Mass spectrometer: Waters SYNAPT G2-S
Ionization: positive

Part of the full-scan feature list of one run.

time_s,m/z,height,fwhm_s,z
657,726.835,6.5e2,6,-
657,144.618,4.6e2,12,-
658,726.827,6.1e2,16,-
658,307.160,4.7e2,21,-
659,375.223,6.7e2,5,-
659,252.108,4.9e2,12,-
660,130.123,1.7e3,9,-
660,158.117,1.1e3,12,-
660,229.155,7.7e2,19,-
660,557.218,5.9e2,35,-
660,487.505,5.4e2,11,-
661,605.276,1.8e3,8,2
661,179.128,1.7e3,17,2
661,712.378,1.6e3,5,2
661,242.642,8.1e2,15,-
661,228.170,5.2e2,15,-
669,369.248,1.8e3,18,1
670,185.128,6.2e2,7,-
674,578.264,5.5e2,13,1
679,236.148,1.0e3,10,-
679,557.215,6.4e2,10,-
679,459.200,5.2e2,6,-
680,423.199,4.6e2,7,-
680,681.291,4.5e2,6,-
681,138.055,5.9e2,17,-
681,835.243,4.8e2,19,-
681,252.110,4.4e2,7,-
683,846.312,7.0e2,12,1
683,493.199,4.7e2,8,-
683,275.026,4.7e2,8,-
684,846.304,1.2e3,8,1
684,435.194,6.0e2,16,1
685,829.277,5.7e2,10,1
685,453.205,5.3e2,6,-
685,227.110,4.9e2,17,-
689,762.906,4.4e2,6,2
690,298.185,5.5e2,14,-
692,413.211,6.6e2,21,-
693,487.504,4.8e2,23,-
695,334.337,1.6e3,97,-
695,206.044,6.4e2,24,-
695,252.108,5.7e2,38,-
696,299.149,2.1e3,67,1
696,212.092,5.3e2,9,-
697,317.150,1.4e3,22,-
697,268.299,9.3e2,27,-
697,156.065,6.8e2,31,-
698,325.159,1.7e3,12,1
698,834.236,1.3e3,64,-
698,253.154,6.1e2,68,-
698,163.107,5.3e2,8,-
698,762.215,5.2e2,33,-
699,573.192,1.1e3,25,-
699,428.200,5.7e2,6,-
699,443.718,4.5e2,7,-
700,313.138,7.5e2,29,-
700,515.536,6.9e2,40,-
700,300.114,5.2e2,10,-
701,385.145,1.6e3,35,1
701,210.112,6.4e2,30,-
701,729.287,5.8e2,21,-
701,815.326,5.0e2,16,-
701,381.146,4.6e2,17,-
704,686.199,1.4e3,182,-
704,471.182,1.1e3,26,-
704,729.295,6.3e2,10,-
704,388.391,5.3e2,10,-
704,212.237,4.4e2,25,-
704,256.119,4.4e2,13,-
705,401.119,2.0e3,26,1
705,152.056,6.5e2,26,-
705,831.299,6.5e2,15,-
706,240.268,1.6e3,112,-
706,375.097,7.8e2,18,1
706,316.086,5.4e2,10,-
707,341.002,5.8e2,10,-
707,359.123,5.6e2,17,-
708,487.156,1.6e3,30,-
708,240.231,5.0e2,20,-
708,447.136,4.9e2,4,-
709,667.225,1.1e3,7,-
709,288.227,1.1e3,12,1
709,659.228,1.0e3,34,1
709,745.264,9.4e2,22,-
709,557.218,9.0e2,22,-
709,649.212,7.7e2,3,-
709,459.473,6.6e2,16,-
709,834.247,5.4e2,9,-
709,701.323,5.0e2,9,-
709,402.096,4.8e2,12,-
711,616.257,5.5e2,5,-
717,835.239,6.3e2,7,-
722,793.370,6.7e2,5,2
728,687.199,8.6e2,15,1
729,832.237,1.4e3,35,-
729,761.218,8.1e2,30,-
729,268.103,8.1e2,17,-
729,227.110,4.8e2,24,-
729,151.625,4.5e2,11,-
730,458.471,1.7e3,133,-
